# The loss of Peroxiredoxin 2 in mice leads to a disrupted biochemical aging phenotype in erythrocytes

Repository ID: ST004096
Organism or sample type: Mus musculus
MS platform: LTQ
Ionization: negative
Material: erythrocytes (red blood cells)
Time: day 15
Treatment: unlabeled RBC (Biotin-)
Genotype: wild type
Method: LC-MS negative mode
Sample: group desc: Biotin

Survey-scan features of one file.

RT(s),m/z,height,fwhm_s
284,427.7,1.9e3,14
284,351.5,1.7e3,5
284,337.3,1.7e3,6
284,362.4,1.6e3,3
284,459.5,1.5e3,2
284,564.5,1.4e3,4
284,593.9,1.3e3,3
284,312.7,5.2e3,4
284,374.5,2.3e3,7
284,467.9,2.1e3,3
284,587.3,1.8e3,3
284,407.9,1.8e3,5
284,384.6,1.6e3,3
284,547.0,1.5e3,11
284,617.7,1.3e3,3
285,423.0,2.3e3,2
285,435.5,2.3e3,4
285,523.3,2.1e3,4
285,335.5,1.6e3,5
285,519.3,1.6e3,2
285,458.6,1.6e3,6
285,612.7,1.6e3,4
285,678.2,1.4e3,4
285,450.7,1.4e3,4
285,400.9,5.3e3,15
285,355.4,2.0e3,4
285,403.1,1.8e3,6
285,369.3,1.7e3,3
285,415.1,1.6e3,4
285,689.7,1.5e3,4
286,348.5,2.3e3,18
286,409.7,2.2e3,4
286,352.7,2.1e3,3
286,542.4,2.1e3,9
286,419.7,1.9e3,5
286,302.4,1.7e3,6
286,597.1,1.5e3,3
286,506.0,1.4e3,4
286,397.0,1.4e3,4
286,511.8,1.4e3,2
286,377.2,2.4e3,5
286,432.4,2.4e3,6
286,310.3,2.4e3,3
286,455.8,1.9e3,5
286,468.4,1.9e3,7
286,415.8,1.7e3,6
286,366.2,1.6e3,10
286,342.2,1.5e3,6
286,560.4,1.3e3,3
287,328.7,4.6e3,5
287,446.5,2.4e3,9
287,412.6,2.3e3,7
287,438.1,2.2e3,3
287,606.4,1.7e3,7
287,420.6,1.4e3,6
287,341.2,2.9e3,3
287,428.5,1.9e3,3
287,498.1,1.6e3,7
287,464.5,1.5e3,8
288,424.0,8.6e3,5
288,345.0,2.5e3,8
288,386.3,1.8e3,8
288,531.4,1.7e3,1
288,558.4,1.6e3,4
288,512.6,1.5e3,4
288,477.9,1.4e3,5
288,633.1,1.4e3,3
288,673.3,1.3e3,4
288,859.1,3.8e3,2
288,274.6,2.9e3,3
288,561.5,2.5e3,1
288,326.5,2.3e3,3
288,454.6,2.0e3,6
288,373.9,2.0e3,4
288,435.7,1.9e3,5
288,478.4,1.9e3,3
288,156.2,1.9e3,7
288,448.0,1.9e3,5
288,366.8,1.5e3,2
288,584.4,1.4e3,8
288,589.7,1.4e3,4
288,329.2,5.6e3,9
288,379.9,5.5e3,3
288,443.4,3.7e3,2
288,396.2,3.5e3,5
288,585.7,2.0e3,4
288,394.9,1.9e3,7
288,459.2,1.8e3,4
288,476.9,1.7e3,5
288,429.7,1.4e3,9
288,389.1,1.4e3,5
289,228.3,7.0e3,6
289,316.6,4.8e3,10
289,208.2,4.7e3,3
289,502.4,3.4e3,11
289,382.9,3.0e3,4
289,442.5,2.8e3,6
289,308.5,2.2e3,10
289,441.5,2.1e3,12
289,395.2,2.1e3,6
289,315.2,6.4e3,3
289,417.1,2.6e3,3
289,508.6,2.0e3,7
289,222.2,2.0e3,4
289,383.9,1.8e3,5
289,456.9,1.7e3,4
289,401.9,1.7e3,4
289,460.9,1.7e3,7
289,638.7,1.7e3,3
289,403.2,1.6e3,3
289,348.2,1.6e3,8
289,522.9,1.6e3,7
289,344.0,1.5e3,2
289,509.6,1.5e3,3
289,630.5,1.3e3,4
290,353.3,2.2e3,8
290,261.4,1.9e3,7
290,500.8,1.9e3,2
290,404.7,1.7e3,6
290,390.5,1.7e3,11
290,590.3,1.5e3,5
290,791.9,1.4e3,4
290,498.6,1.7e3,4
291,266.4,5.9e3,4
291,234.1,2.4e3,4
291,442.9,1.9e3,4
291,546.5,1.5e3,9
291,624.5,1.3e3,4
291,541.6,1.3e3,4
291,534.4,1.3e3,5
291,345.5,1.0e4,3
291,344.5,9.3e3,3
291,238.2,7.0e3,2
291,339.0,3.1e3,4
291,250.2,2.7e3,4
291,378.8,2.6e3,4
291,414.9,2.6e3,8
291,322.6,2.0e3,4
291,377.0,2.0e3,4
291,350.9,1.6e3,6
291,451.3,1.6e3,4
291,358.0,1.5e3,11
291,240.1,1.5e3,3
292,343.4,5.8e3,2
292,342.5,5.4e3,6
292,338.5,2.4e3,9
292,340.5,1.9e3,5
292,444.7,1.9e3,4
292,359.0,1.8e3,5
292,471.9,1.8e3,2
292,361.1,1.7e3,5
292,433.7,1.6e3,4
292,599.2,1.5e3,4
292,434.8,2.1e3,5
292,402.3,2.0e3,8
292,352.1,1.9e3,4
292,479.0,1.8e3,4
292,337.8,1.6e3,4
292,292.2,1.5e3,5
293,334.6,7.2e3,35
293,231.1,3.3e3,31
293,341.3,2.9e3,5
293,398.5,2.8e3,5
293,396.6,2.5e3,7
293,273.1,2.3e3,7
293,304.2,1.9e3,4
293,804.2,1.8e3,3
293,466.8,1.5e3,5
293,395.9,1.5e3,4
293,457.3,1.5e3,5
293,385.7,1.4e3,4
293,612.4,1.4e3,3
293,516.2,4.2e3,4
293,111.2,3.9e3,3
293,330.4,3.3e3,3
293,259.2,2.7e3,4
293,223.1,2.6e3,14
293,518.4,2.3e3,4
293,321.4,2.1e3,2
293,475.9,2.0e3,4
293,413.2,1.8e3,3
293,468.7,1.7e3,3
293,520.6,1.6e3,3
293,397.7,1.5e3,6
293,502.8,1.4e3,5
293,343.0,3.2e3,2
293,539.9,2.2e3,4
293,542.1,1.8e3,5
293,639.2,1.8e3,4
293,618.1,1.6e3,3
293,452.9,1.5e3,4
294,556.4,2.0e3,2
294,416.1,2.0e3,5
294,240.6,1.7e3,2
294,388.7,1.6e3,6
294,394.3,1.5e3,6
294,325.3,6.5e3,2
294,221.3,3.6e3,3
294,374.0,3.6e3,4
294,218.1,2.7e3,13
294,476.5,2.5e3,7
294,384.9,2.2e3,2
294,501.3,2.2e3,4
294,764.0,2.1e3,3
294,389.6,2.0e3,6
294,504.1,1.7e3,3
294,625.4,1.4e3,3
294,527.2,1.3e3,2
295,268.5,7.6e3,2
295,301.0,5.0e3,2
295,436.9,4.1e3,5
295,528.6,4.1e3,2
295,484.5,4.1e3,2
295,514.2,3.7e3,2
295,202.3,3.4e3,6
295,335.1,3.3e3,2
295,829.8,3.1e3,2
295,510.7,3.1e3,3
295,732.4,2.8e3,2
295,437.9,2.6e3,4
295,411.4,2.5e3,2
295,428.7,2.1e3,4
295,425.6,2.1e3,5
295,412.4,2.1e3,6
295,415.6,2.1e3,11
295,836.3,2.1e3,2
295,653.4,2.0e3,2
295,455.4,2.0e3,3
295,359.3,1.9e3,3
295,344.2,1.9e3,4
295,576.1,1.8e3,5
295,442.0,1.5e3,4
295,250.8,1.4e4,8
295,210.1,9.5e3,2
295,474.6,7.0e3,3
295,355.3,6.1e3,3
295,613.0,5.0e3,3
295,685.3,5.0e3,2
295,100.3,4.6e3,18
295,291.2,4.0e3,2
295,540.4,3.9e3,4
295,310.1,3.9e3,2
295,224.1,3.8e3,3
295,261.2,3.7e3,3
295,524.8,3.6e3,2
295,354.3,3.5e3,5
295,384.4,3.0e3,3
295,409.1,2.8e3,5
295,636.2,2.7e3,3
295,423.2,2.5e3,2
295,650.8,1.9e3,3
295,561.0,1.8e3,3
295,861.5,1.4e3,4
295,694.7,1.4e3,4
295,513.7,1.3e3,9
295,195.0,8.1e3,2
295,252.1,7.5e3,4
295,356.7,6.1e3,21
295,249.3,6.0e3,4
295,367.5,5.1e3,3
295,302.9,4.2e3,6
295,606.0,3.9e3,2
295,196.1,3.2e3,8
295,216.9,3.1e3,5
295,443.6,3.1e3,3
295,408.4,3.0e3,3
295,276.2,2.6e3,4
295,432.3,2.5e3,2
295,445.8,2.5e3,2
295,532.7,2.3e3,2
295,883.2,2.2e3,3
295,590.9,2.1e3,2
295,247.0,2.1e3,2
295,488.1,1.9e3,3
295,493.0,1.8e3,9
295,498.6,1.7e3,4
295,622.2,1.6e3,2
295,473.1,1.5e3,3
296,251.1,1.3e4,3
296,250.2,1.1e4,3
296,376.4,1.1e4,2
296,372.8,7.8e3,10
296,266.4,7.5e3,2
296,265.6,5.8e3,2
296,329.5,4.8e3,7
296,264.8,4.7e3,2
296,399.0,3.9e3,7
296,509.2,3.8e3,3
296,407.7,3.6e3,3
296,292.5,3.6e3,4
296,391.5,3.2e3,4
296,417.1,3.0e3,5
296,448.4,2.9e3,2
296,417.9,2.5e3,2
296,463.9,2.5e3,3
296,822.3,2.3e3,2
296,462.6,2.3e3,3
296,543.2,2.0e3,2
296,804.6,2.0e3,2
296,638.4,1.8e3,3
296,646.9,1.6e3,7
296,144.3,1.1e4,6
296,331.1,6.6e3,4
296,378.7,2.7e3,2
296,262.8,2.5e3,3
296,362.4,2.5e3,6
296,460.9,2.4e3,3
296,434.3,2.1e3,6
296,490.1,2.1e3,4
296,492.6,2.1e3,5
296,419.3,2.0e3,4
296,495.0,2.0e3,7
296,420.4,1.8e3,9
296,414.8,1.6e3,3
296,421.5,1.5e3,3
297,242.5,8.4e3,7
297,480.1,7.0e3,3
297,610.5,2.8e3,2
297,370.6,2.6e3,3
297,441.2,2.0e3,5
297,349.2,1.9e3,2
297,457.0,1.8e3,5
297,821.0,1.5e3,6
297,528.3,1.5e3,3
297,298.2,1.5e4,2
297,307.2,2.4e3,2
297,274.5,2.3e3,4
297,385.5,2.1e3,5
297,435.4,1.7e3,7
297,394.6,1.5e3,3
297,765.9,1.5e3,4
297,794.6,1.4e3,4
297,427.4,1.3e3,2
297,311.2,1.5e4,2
297,360.2,8.9e3,2
297,381.0,3.3e3,3
297,819.3,3.3e3,4
297,417.5,2.2e3,2
297,387.8,1.9e3,4
297,545.9,1.7e3,2
297,682.4,1.6e3,5
297,358.0,1.5e3,6
298,310.5,5.0e3,2
298,480.3,4.6e3,7
298,344.9,3.6e3,4
298,411.0,3.0e3,2
298,370.3,2.4e3,4
298,357.4,2.2e3,6
298,461.2,2.2e3,2
298,555.6,1.9e3,3
298,642.1,1.9e3,3
298,446.2,1.5e3,3
298,346.8,1.4e3,3
298,438.4,1.4e3,2
298,706.1,1.3e3,3
298,363.0,3.4e3,3
298,290.3,2.2e3,3
298,374.3,2.1e3,3
298,570.4,1.5e3,3
298,586.1,1.4e3,3
299,399.2,6.3e3,3
299,321.9,1.9e3,1
299,396.5,1.7e3,3
299,456.3,5.1e3,3
299,300.7,5.0e3,5
299,526.3,3.0e3,4
300,226.1,3.0e3,3
300,524.3,1.8e3,2
300,442.0,1.5e3,3
300,287.6,1.4e3,3
300,449.2,2.9e3,2
300,459.2,1.9e3,2
300,327.2,6.1e3,2
300,330.6,5.0e3,8
300,265.1,3.3e3,4
300,397.4,3.2e3,4
300,389.1,3.0e3,1
300,450.3,2.3e3,2
300,794.4,2.0e3,3
300,431.2,1.7e3,7
301,266.4,8.5e3,3
301,405.0,1.8e3,2
301,325.2,7.6e3,2
301,385.1,2.5e3,8
301,248.3,2.4e3,6
301,306.3,2.0e3,4
301,790.9,1.8e3,3
301,429.1,1.5e3,3
301,512.1,1.4e3,3
302,386.4,2.1e3,2
302,510.7,1.4e3,4
302,497.3,1.8e3,6
302,463.2,1.7e3,3
302,292.4,1.6e3,3
302,290.1,1.5e3,9
303,456.9,2.0e3,4
303,406.4,2.0e3,5
303,369.0,1.9e3,5
303,468.3,1.7e3,9
303,438.8,1.6e3,5
